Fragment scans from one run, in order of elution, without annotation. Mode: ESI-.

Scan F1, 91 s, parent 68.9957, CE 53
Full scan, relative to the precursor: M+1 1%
m/z 63.078 1.000

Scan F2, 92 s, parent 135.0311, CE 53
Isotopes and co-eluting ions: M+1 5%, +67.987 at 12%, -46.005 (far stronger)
m/z 89.025 1.000

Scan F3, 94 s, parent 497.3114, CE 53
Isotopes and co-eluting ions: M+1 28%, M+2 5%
m/z 89.025 1.000; 96.961 0.066; 407.281 0.145; 497.317 0.104

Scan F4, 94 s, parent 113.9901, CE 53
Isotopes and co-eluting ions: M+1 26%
m/z 50.015 0.103; 68.996 1.000; 69.999 0.814; 73.043 0.113; 91.988 0.324; 91.994 0.231; 113.991 0.184

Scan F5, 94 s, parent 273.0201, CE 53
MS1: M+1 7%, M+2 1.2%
m/z 68.996 1.000; 89.025 0.360; 112.987 0.223; 182.990 0.040

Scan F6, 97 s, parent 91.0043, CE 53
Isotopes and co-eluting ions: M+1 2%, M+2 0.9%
m/z 59.964 0.866; 61.897 1.000; 61.901 0.935

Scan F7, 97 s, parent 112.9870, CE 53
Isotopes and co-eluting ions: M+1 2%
m/z 68.996 1.000; 112.987 0.044

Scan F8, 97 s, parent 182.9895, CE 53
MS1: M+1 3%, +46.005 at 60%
m/z 68.996 1.000; 112.987 0.276

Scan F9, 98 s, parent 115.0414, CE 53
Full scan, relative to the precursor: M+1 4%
m/z 57.589 0.330; 57.826 0.293; 58.075 0.277; 69.822 0.272; 98.225 0.338; 109.474 0.310; 115.042 1.000

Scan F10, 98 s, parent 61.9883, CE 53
m/z 61.988 1.000

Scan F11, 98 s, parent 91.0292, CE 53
m/z 53.625 0.025; 84.307 0.031; 91.029 1.000

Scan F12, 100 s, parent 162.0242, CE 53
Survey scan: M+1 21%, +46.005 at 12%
m/z 57.842 0.651; 59.502 0.540; 91.989 0.777; 91.994 1.000; 124.079 0.758; 125.285 0.697

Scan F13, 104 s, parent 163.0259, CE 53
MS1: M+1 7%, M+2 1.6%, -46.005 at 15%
m/z 67.390 0.205; 91.991 1.000; 107.902 0.204; 115.288 0.217; 122.467 0.202

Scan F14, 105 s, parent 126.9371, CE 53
m/z 57.991 0.075; 77.185 0.095; 82.942 0.149; 82.946 1.000; 86.508 0.089; 88.443 0.087

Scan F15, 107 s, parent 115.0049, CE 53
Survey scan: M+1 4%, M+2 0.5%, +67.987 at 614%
m/z 71.014 1.000; 115.005 0.125

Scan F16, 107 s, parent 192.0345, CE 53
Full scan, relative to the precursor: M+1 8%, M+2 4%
m/z 73.947 0.378; 80.966 0.481; 91.990 1.000; 93.000 0.572; 114.058 0.923

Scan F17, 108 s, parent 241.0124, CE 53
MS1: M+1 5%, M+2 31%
m/z 79.107 0.370; 82.031 0.465; 85.898 0.340; 87.874 0.322; 91.993 0.375; 110.115 0.323; 114.910 0.375; 197.131 1.000; 215.206 0.349; 230.167 0.356

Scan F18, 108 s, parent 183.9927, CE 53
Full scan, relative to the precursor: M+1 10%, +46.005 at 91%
m/z 68.996 1.000; 69.999 0.582; 91.989 0.080; 91.993 0.084; 112.987 0.093; 113.990 0.249

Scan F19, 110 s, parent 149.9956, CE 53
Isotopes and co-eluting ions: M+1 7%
m/z 91.991 0.274; 106.006 0.604; 108.047 0.410; 149.996 1.000

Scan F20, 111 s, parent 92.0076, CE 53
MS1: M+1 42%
m/z 70.398 1.000; 85.207 0.938

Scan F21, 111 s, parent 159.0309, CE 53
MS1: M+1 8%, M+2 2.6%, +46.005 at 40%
m/z 59.014 0.691; 76.051 0.405; 85.030 0.621; 91.990 1.000; 91.995 0.493; 98.127 0.448

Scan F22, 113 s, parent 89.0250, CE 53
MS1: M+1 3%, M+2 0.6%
m/z 71.014 0.028; 87.009 0.018; 89.025 1.000

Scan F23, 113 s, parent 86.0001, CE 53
m/z 52.506 0.045; 86.000 1.000

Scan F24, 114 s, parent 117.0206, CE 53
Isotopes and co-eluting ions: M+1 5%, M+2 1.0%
m/z 73.030 0.344; 74.033 1.000; 100.013 0.115

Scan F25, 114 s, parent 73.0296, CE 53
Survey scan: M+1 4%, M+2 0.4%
m/z 62.881 0.012; 73.030 1.000

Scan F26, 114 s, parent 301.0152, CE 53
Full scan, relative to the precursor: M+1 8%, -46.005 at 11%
m/z 68.996 0.112; 73.030 1.000; 99.010 0.064; 117.021 0.546

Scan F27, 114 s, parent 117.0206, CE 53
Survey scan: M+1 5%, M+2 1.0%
m/z 73.030 1.000; 74.033 0.077; 75.034 0.958; 99.010 0.045; 101.014 0.122

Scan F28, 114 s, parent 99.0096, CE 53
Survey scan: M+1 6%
m/z 55.019 0.224; 67.068 0.061; 71.014 0.119; 91.991 0.145; 99.010 1.000

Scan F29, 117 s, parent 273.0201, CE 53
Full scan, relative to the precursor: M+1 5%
m/z 68.996 1.000; 89.025 0.298; 112.987 0.206

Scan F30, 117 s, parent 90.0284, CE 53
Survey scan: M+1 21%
m/z 54.460 0.021; 56.578 0.023; 61.203 0.026; 72.017 0.048; 75.010 0.023; 90.028 1.000

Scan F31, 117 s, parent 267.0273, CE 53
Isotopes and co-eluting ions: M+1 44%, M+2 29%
m/z 69.035 1.000; 81.035 0.811; 142.941 0.747; 153.020 0.854; 175.848 0.748; 195.077 0.728

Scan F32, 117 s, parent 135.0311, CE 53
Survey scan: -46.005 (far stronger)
m/z 89.025 1.000; 91.991 0.049; 92.027 0.065; 135.032 0.049

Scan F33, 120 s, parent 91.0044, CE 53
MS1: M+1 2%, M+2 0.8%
m/z 51.664 0.922; 51.751 1.000; 54.003 0.951

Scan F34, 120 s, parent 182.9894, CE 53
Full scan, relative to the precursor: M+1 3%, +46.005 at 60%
m/z 68.996 1.000; 112.987 0.259

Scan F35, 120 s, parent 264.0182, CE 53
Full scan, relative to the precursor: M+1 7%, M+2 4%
m/z 57.976 1.000

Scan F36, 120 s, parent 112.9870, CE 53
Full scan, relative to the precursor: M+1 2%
m/z 68.996 1.000

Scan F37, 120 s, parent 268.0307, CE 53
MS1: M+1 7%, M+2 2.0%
m/z 61.988 1.000

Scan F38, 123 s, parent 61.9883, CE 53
m/z 61.988 1.000

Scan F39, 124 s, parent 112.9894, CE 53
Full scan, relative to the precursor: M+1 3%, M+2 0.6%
m/z 68.996 1.000; 112.987 0.042

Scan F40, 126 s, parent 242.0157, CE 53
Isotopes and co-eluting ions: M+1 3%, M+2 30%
m/z 59.014 0.596; 60.017 0.360; 71.014 0.382; 72.017 0.318; 72.993 0.350; 73.997 0.431; 91.991 0.289; 99.010 0.309; 100.013 0.312; 112.989 1.000; 113.993 0.871; 141.007 0.291; 144.003 0.918; 149.835 0.329; 174.013 0.584

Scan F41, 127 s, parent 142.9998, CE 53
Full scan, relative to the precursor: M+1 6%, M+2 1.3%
m/z 53.003 0.298; 55.019 0.304; 59.014 0.417; 71.014 0.665; 72.994 0.463; 87.009 1.000; 99.010 0.657; 99.927 0.385; 115.005 0.431; 115.922 0.761; 127.006 0.459

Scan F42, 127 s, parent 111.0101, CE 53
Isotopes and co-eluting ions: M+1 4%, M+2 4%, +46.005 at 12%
m/z 55.019 0.254; 83.014 1.000; 111.010 0.304

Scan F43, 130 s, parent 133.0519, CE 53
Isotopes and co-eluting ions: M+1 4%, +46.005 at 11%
m/z 53.939 0.068; 68.996 1.000; 71.014 0.866; 75.109 0.087; 85.031 0.162; 91.989 0.088; 112.987 0.148; 133.052 0.209

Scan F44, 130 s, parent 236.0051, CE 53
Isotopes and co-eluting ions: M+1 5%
m/z 51.675 0.054; 54.506 0.053; 61.988 1.000; 63.039 0.053; 114.581 0.060; 119.375 0.070; 121.120 0.059; 124.669 0.056; 138.588 0.063; 139.749 0.063; 191.664 0.068

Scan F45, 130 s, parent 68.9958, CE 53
m/z 53.056 1.000

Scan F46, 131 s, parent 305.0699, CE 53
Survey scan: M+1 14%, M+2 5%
m/z 59.014 0.212; 79.958 0.313; 91.992 0.173; 96.961 1.000; 225.113 0.042; 305.070 0.141

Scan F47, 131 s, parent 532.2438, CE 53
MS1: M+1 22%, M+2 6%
m/z 79.958 0.163; 87.057 0.531; 91.988 0.226; 91.994 0.442; 96.961 0.394; 117.857 0.154; 120.877 0.149; 157.142 0.162; 158.096 0.223; 161.077 0.253; 182.095 0.153; 224.191 0.215; 260.145 0.205; 329.055 0.167; 352.426 0.160; 425.846 0.186; 532.242 1.000

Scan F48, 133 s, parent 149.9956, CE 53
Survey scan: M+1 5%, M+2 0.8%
m/z 91.992 0.224; 93.894 0.202; 104.971 0.226; 106.006 0.606; 149.996 1.000

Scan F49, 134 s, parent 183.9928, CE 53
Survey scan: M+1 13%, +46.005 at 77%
m/z 61.988 0.049; 68.996 1.000; 69.999 0.552; 84.958 0.044; 91.990 0.234; 91.995 0.092; 112.987 0.119; 113.990 0.175

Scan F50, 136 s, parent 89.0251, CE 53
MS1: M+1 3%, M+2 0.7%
m/z 71.014 0.030; 87.009 0.022; 89.025 1.000

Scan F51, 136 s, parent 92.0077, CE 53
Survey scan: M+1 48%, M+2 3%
m/z 54.491 0.722; 61.056 0.825; 65.798 0.795; 65.976 0.839; 70.544 1.000

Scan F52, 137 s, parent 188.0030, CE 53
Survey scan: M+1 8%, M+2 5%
m/z 79.958 0.969; 107.039 0.288; 108.047 1.000; 188.003 0.182

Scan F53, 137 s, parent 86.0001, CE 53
m/z 57.976 0.040; 58.136 0.042; 59.592 0.041; 86.000 1.000

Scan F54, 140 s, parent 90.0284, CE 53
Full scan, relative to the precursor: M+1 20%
m/z 54.400 0.029; 56.353 0.028; 73.453 0.029; 76.788 0.037; 85.132 0.034; 90.029 1.000

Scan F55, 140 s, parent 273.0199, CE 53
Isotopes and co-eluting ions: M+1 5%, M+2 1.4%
m/z 68.996 1.000; 89.025 0.310; 112.987 0.199; 182.990 0.058

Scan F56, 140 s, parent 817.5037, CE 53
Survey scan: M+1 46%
m/z 59.014 0.070; 78.959 1.000; 98.872 0.042; 220.085 0.044; 279.233 0.277; 373.074 0.045; 817.507 0.892

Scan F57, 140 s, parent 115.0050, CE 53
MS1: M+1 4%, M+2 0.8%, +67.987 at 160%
m/z 71.014 0.410; 72.017 1.000; 74.025 0.749; 87.890 0.295; 94.029 0.354

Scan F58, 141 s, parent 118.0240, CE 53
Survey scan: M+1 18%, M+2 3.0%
m/z 73.030 0.839; 74.033 1.000; 93.084 0.316; 96.927 0.298; 118.024 0.447

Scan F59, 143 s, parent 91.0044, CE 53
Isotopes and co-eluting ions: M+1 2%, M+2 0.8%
m/z 53.037 0.736; 61.895 0.837; 79.999 1.000

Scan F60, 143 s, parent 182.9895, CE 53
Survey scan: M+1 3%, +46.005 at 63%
m/z 68.996 1.000; 112.987 0.260

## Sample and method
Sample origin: Mus musculus
MS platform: Thermo Q Exactive Orbitrap
Preparation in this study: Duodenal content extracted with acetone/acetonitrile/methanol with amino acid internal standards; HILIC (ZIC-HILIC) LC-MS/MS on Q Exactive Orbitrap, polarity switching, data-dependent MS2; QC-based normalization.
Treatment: vehicle (saline)
Time: 4 h after injection
Material: duodenum intestinal content
Run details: sample source: Intestinal content; treatment group: Vehicle
Data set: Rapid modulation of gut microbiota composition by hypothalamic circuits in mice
